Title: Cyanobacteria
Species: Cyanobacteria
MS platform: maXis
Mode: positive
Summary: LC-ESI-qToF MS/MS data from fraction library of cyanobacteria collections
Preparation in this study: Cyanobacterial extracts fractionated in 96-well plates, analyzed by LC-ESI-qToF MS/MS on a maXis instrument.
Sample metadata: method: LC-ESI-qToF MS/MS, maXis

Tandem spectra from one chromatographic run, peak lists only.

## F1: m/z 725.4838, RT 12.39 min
major (>30%) | 685.4332,686.4365
moderate (5-30%) | 158.0309,163.0412,203.0529,235.1340,258.2350,271.1599,335.1848,387.8902,389.2672,399.3007,407.2901,427.3321,448.3399,469.2679,470.2747,471.2808,488.8797,497.2896,497.3242,520.3405,556.4005,586.9568,657.3667,658.3504,658.4066,659.5408,667.4714,685.5419,687.4462,687.8888,691.4690,721.4696,722.5301,723.6074

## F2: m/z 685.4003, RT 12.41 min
major (>30%) | 279.1583,683.4324,683.5151
moderate (5-30%) | 131.1036,214.1468,222.0884,231.0977,235.0920,277.1435,313.2668,321.2497,343.1858,353.2462,360.3512,370.3327,380.7418,383.2858,465.8260,466.5393,473.4064,474.4011,509.4290,571.4612,573.4326,639.5001,640.5121,642.4628,653.5069,655.5027,670.4916,682.4800,682.5323,682.6141,682.7010,682.9480,683.2184

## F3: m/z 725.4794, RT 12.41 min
major (>30%) | 685.4302
moderate (5-30%) | 163.1121,173.1651,198.1199,235.1225,265.1725,285.2430,286.2523,331.1414,341.2749,362.9172,371.1681,397.2545,397.2822,401.2988,403.1429,407.2893,469.2789,470.2690,483.2886,493.3111,496.3925,536.6404,591.4920,601.4708,657.3647,686.4385,687.4348,703.4089,721.4689,721.5270,722.4698,722.5870,723.3260,723.5250,723.5813

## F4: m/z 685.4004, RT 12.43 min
major (>30%) | 158.9624,683.4330,683.6545
moderate (5-30%) | 133.0636,161.0519,173.1308,177.0493,189.0516,190.0874,194.0979,226.9488,249.1056,259.0087,263.1182,263.1602,303.1344,344.2220,399.9399,411.9087,435.2164,466.5429,473.3744,475.3362,594.2921,598.5011,613.3492,622.3530,668.4824,679.0103,681.5122,682.7278,683.5286,683.7258

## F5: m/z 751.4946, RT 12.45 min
major (>30%) | 205.0806,466.5309,469.2753,495.2997,498.3323,523.3250,667.4849,668.4866,683.4321,709.3664,710.3917,711.3920,712.3666,749.4980
moderate (5-30%) | 137.1350,185.0399,189.0848,201.1569,294.1927,301.2114,311.2627,313.1930,361.2510,389.4080,430.9110,465.3323,470.2964,478.3618,499.3433,500.3425,521.2708,640.9053,681.5013,748.5278,748.8401,749.5439

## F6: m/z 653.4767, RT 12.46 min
major (>30%) | 174.9375,199.1016,219.0942,226.9517,262.1544,271.2317,275.1131,305.1724,329.2501,339.2896,342.3163,362.9206,378.8919,383.0795,388.2621,430.9100,447.9055,453.8724,511.3851,515.4301,519.2234,540.8999,543.4208,612.4244,617.3744,620.3932,620.8953,636.2031,636.4240,637.0567,637.4335,649.6073,650.4517,650.5089,651.5005,651.5753

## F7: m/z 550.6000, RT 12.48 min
major (>30%) | 130.0784,158.9709,172.0364,226.9501,230.9855,254.2946,256.0113,265.9619,267.1543,268.3006,296.3255,298.3464,329.2370,339.1547,362.9188,380.4329,416.2809,426.0341,455.3084,456.4005,474.8705,479.3218,481.0183,481.2104,481.2620,490.5236,531.9597,548.3938,548.6110

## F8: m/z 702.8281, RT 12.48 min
major (>30%) | 158.9644,226.9515,362.9273,430.9153
moderate (5-30%) | 137.0633,164.1183,252.8774,256.2948,359.2202,363.9234,364.2964,379.2498,389.2721,397.4427,423.3067,431.4820,431.9115,437.1642,466.5366,498.9070,521.9228,532.3729,561.3419,566.8832,571.4733,599.8687,631.4739,632.4913,649.9075,665.0945,672.4337,687.6921,698.9841,699.4876,700.4771,700.6466

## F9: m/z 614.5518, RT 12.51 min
major (>30%) | 108.0784,158.9612,231.1372,283.2632,315.0529,315.9269,343.1401,353.0985,362.9158,371.1612,403.2294,414.2094,455.1141,479.0397,515.3610,543.5058,558.8751,577.2841,582.9115,589.4067,592.7695,600.8550,611.3302,611.4329,611.9377,612.4233,612.5919,612.7780,612.9504

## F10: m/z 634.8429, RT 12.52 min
major (>30%) | 226.9406,362.9075,430.8908,632.4616
moderate (5-30%) | 118.9096,142.9355,158.9563,173.1855,228.9451,229.1439,235.1184,238.2032,248.1524,275.8758,294.9247,296.1476,298.9626,303.1165,319.1945,319.2174,363.9163,369.2431,384.3666,430.9477,431.8987,453.2185,497.9924,498.8730,499.8710,500.8833,550.1977,560.4448,566.8575,598.8915,631.2320,631.4555
